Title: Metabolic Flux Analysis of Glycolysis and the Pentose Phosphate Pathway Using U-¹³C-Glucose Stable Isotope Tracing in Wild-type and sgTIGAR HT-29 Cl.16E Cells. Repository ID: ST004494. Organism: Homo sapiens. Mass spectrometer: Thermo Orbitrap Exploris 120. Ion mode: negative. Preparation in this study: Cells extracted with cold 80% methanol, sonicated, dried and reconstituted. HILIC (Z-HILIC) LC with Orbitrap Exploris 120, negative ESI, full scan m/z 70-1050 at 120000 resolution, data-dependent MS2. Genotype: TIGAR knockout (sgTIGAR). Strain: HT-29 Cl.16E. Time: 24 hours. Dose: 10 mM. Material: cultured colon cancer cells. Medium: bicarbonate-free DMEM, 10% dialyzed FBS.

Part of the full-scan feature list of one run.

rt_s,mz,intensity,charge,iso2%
249,564.9971,4.6e5,-,-
249,424.0554,4.1e5,-,-
249,440.0295,2.6e5,-,-
249,593.0809,2.3e5,-,-
250,436.1130,1.9e6,1,-
250,385.1309,1.9e6,-,-
250,358.1119,1.3e6,-,-
250,167.0657,8.2e5,-,-
250,283.1137,7.2e5,-,-
250,360.1090,4.8e5,-,-
250,155.0463,3.9e5,-,-
250,347.0750,2.7e5,-,-
250,181.9660,2.7e5,-,-
250,384.1275,2.3e5,-,-
250,571.0520,2.1e5,-,-
250,116.0628,2.0e5,-,-
250,436.1768,2.0e6,-,-
250,90.0471,1.6e6,-,-
250,239.0773,1.3e6,-,-
250,149.0456,1.1e6,-,-
250,89.0244,1.1e6,-,-
250,281.0216,9.2e5,-,-
250,453.2047,7.1e5,-,-
250,244.1019,5.7e5,-,-
250,161.0455,5.3e5,-,-
250,146.9660,3.3e5,-,-
250,256.2363,2.3e5,-,-
250,71.0139,2.2e5,-,-
250,400.1313,1.8e6,-,-
250,130.0622,1.5e6,1,-
250,205.0902,1.3e6,-,-
250,229.0806,1.2e6,-,-
250,260.0883,1.2e6,-,-
250,159.0024,9.1e5,-,-
250,85.0044,8.1e5,-,-
250,238.0471,6.8e5,-,-
250,119.0171,3.9e5,-,-
250,212.0653,1.3e6,-,-
250,455.1340,8.4e5,-,-
250,384.9715,3.8e5,-,-
250,652.0978,2.7e5,-,-
251,724.1093,1.8e6,-,-
251,646.1406,1.8e6,-,-
251,564.1374,1.6e6,-,-
251,255.0565,1.6e6,-,-
251,482.1344,1.5e6,-,-
251,206.0105,1.3e6,-,-
251,176.0096,1.1e6,-,-
251,170.0435,4.5e5,-,-
251,915.1159,1.7e6,-,-
251,458.0746,1.1e6,-,-
251,485.0032,9.0e5,-,-
251,386.0421,6.9e5,-,-
251,76.8974,1.1e6,-,-
251,282.9757,9.9e5,-,-
251,990.5645,8.8e5,-,-
251,86.0089,8.3e5,-,-
251,632.0515,7.0e5,-,-
251,977.0210,6.7e5,-,-
251,997.1190,1.0e6,-,-
252,619.0194,1.6e6,-,-
252,1043.5507,1.2e6,-,-
252,772.9966,1.2e6,-,-
252,156.0278,1.2e6,-,-
252,932.5279,1.0e6,-,-
252,949.5643,7.9e5,-,-
252,537.0168,1.5e6,-,-
252,612.0746,1.4e6,-,-
252,551.0102,1.2e6,-,-
252,783.0257,8.7e5,-,-
252,701.0227,1.8e6,-,-
252,79.5606,1.8e6,-,-
252,291.0075,1.4e6,-,-
252,198.9755,1.2e6,-,-
252,137.7588,5.9e5,-,-
252,158.2594,5.2e5,-,-
253,373.0104,1.3e6,-,-
253,455.0134,1.2e6,-,-
253,610.9881,1.1e6,-,-
253,283.0286,9.3e5,-,-
253,96.7570,7.7e5,-,-
253,137.7590,8.9e5,-,-
253,606.8600,1.1e6,-,-
253,216.0181,1.7e6,-,-
253,364.9788,1.1e6,-,-
253,895.0186,1.1e6,-,-
253,921.0482,1.0e6,-,-
253,97.7838,5.0e5,-,-
254,116.9725,2.0e6,-,-
254,79.5606,1.8e6,-,-
254,117.2580,6.1e5,-,-
254,106.7838,1.7e6,-,-
254,88.6722,1.1e6,-,-
254,308.0308,9.6e5,-,-
254,158.2599,6.1e5,-,-
254,718.0463,2.0e6,-,-
254,118.9695,1.1e6,-,-
254,127.0013,1.4e6,-,-
254,879.5460,9.9e5,-,-
254,447.0346,6.8e5,-,-
255,225.0242,2.0e6,-,-
255,1014.5307,1.5e6,-,-
255,528.9845,1.0e6,-,-
255,76.2561,8.6e5,-,-
255,974.0298,7.7e5,-,-
255,977.1529,5.8e5,-,-
255,973.5291,1.4e6,-,-
255,223.0127,1.1e6,-,-
255,657.9997,9.4e5,-,-
255,772.9966,8.6e5,-,-
256,492.9903,1.7e6,-,-
256,537.0665,6.8e5,-,-
256,732.0163,6.2e5,-,-
256,932.0266,1.9e6,2,-
256,554.0402,1.7e6,-,-
256,469.0505,1.7e6,-,-
256,800.0500,1.4e6,-,-
256,472.0369,1.3e6,-,-
256,469.0114,1.3e6,-,-
256,1043.5519,1.1e6,-,-
256,619.0702,6.6e5,-,-
256,308.0307,4.7e5,-,-
256,944.0068,1.0e6,-,-
256,783.0761,7.7e5,-,-
256,606.8629,8.8e5,-,-
256,209.0043,6.0e5,-,-
257,124.0016,7.7e5,-,-
257,636.0433,1.7e6,-,-
257,698.0237,4.7e5,-,-
257,97.7837,4.4e5,-,-
257,305.0118,2.0e6,-,-
257,79.5607,1.6e6,-,-
257,633.0006,1.5e6,-,-
257,591.0246,9.3e5,-,-
258,305.0139,1.7e6,-,-
258,977.0205,6.0e5,-,-
258,269.7174,4.4e5,-,-
258,223.0271,1.0e6,-,-
258,715.0057,7.6e5,-,-
258,263.0124,4.9e5,-,-
258,76.2560,6.0e5,-,-
259,764.0368,1.9e6,-,-
259,518.0277,1.9e6,-,-
259,70.4491,1.5e6,-,-
259,846.0398,1.2e6,-,-
259,354.0215,1.8e6,-,-
259,427.0186,1.5e6,-,-
259,928.0421,7.2e5,-,-
259,272.0187,6.6e5,-,-
259,921.0486,5.9e5,-,-
259,387.0106,1.7e6,-,-
259,198.9755,8.0e5,-,-
259,305.0078,6.4e5,-,-
259,365.0314,5.8e5,-,-
259,528.9850,5.7e5,-,-
259,783.0263,3.8e5,-,-
260,447.0348,6.7e5,-,-
260,904.0087,1.4e6,-,-
260,568.0095,5.0e5,-,-
260,119.0543,4.2e5,-,-
260,509.0216,1.9e6,-,-
260,903.5069,6.0e5,-,-
260,328.9843,4.6e5,-,-
260,143.0235,3.7e5,-,-
261,891.0247,1.4e6,2,-
261,813.0154,1.3e6,-,-
261,862.0040,1.2e6,2,-
261,249.1197,7.6e5,-,-
261,944.0070,1.1e6,-,-
261,732.0158,9.2e5,-,-
261,223.0272,7.3e5,-,-
261,181.0289,3.0e5,-,-
261,636.0099,5.8e5,-,-
261,693.0756,5.6e5,-,-
261,814.0192,4.9e5,-,-
261,472.0035,4.4e5,-,-
262,1026.0090,1.1e6,-,-
262,225.9945,5.8e5,-,-
262,134.0472,4.0e5,-,-
262,410.9872,1.9e6,-,-
262,345.0154,1.3e6,-,-
262,944.5081,7.6e5,-,-
262,203.0740,4.2e5,-,-
262,528.9847,3.5e5,-,-
262,485.0033,1.3e6,-,-
262,283.0285,7.4e5,-,-
262,985.5100,6.3e5,-,-
262,529.0694,4.2e5,-,-
262,775.0792,3.6e5,-,-
262,424.1157,3.5e5,-,-
262,606.8741,3.5e5,-,-
262,510.0247,2.7e5,-,-
263,1026.5115,9.4e5,-,-
263,505.1150,3.1e5,-,-
263,91.2231,2.3e5,-,-
263,403.0000,9.4e5,-,-
263,88.0404,3.1e5,-,-
263,780.0013,9.8e5,-,-
263,203.0232,2.1e5,-,-
263,246.0417,1.8e6,-,-
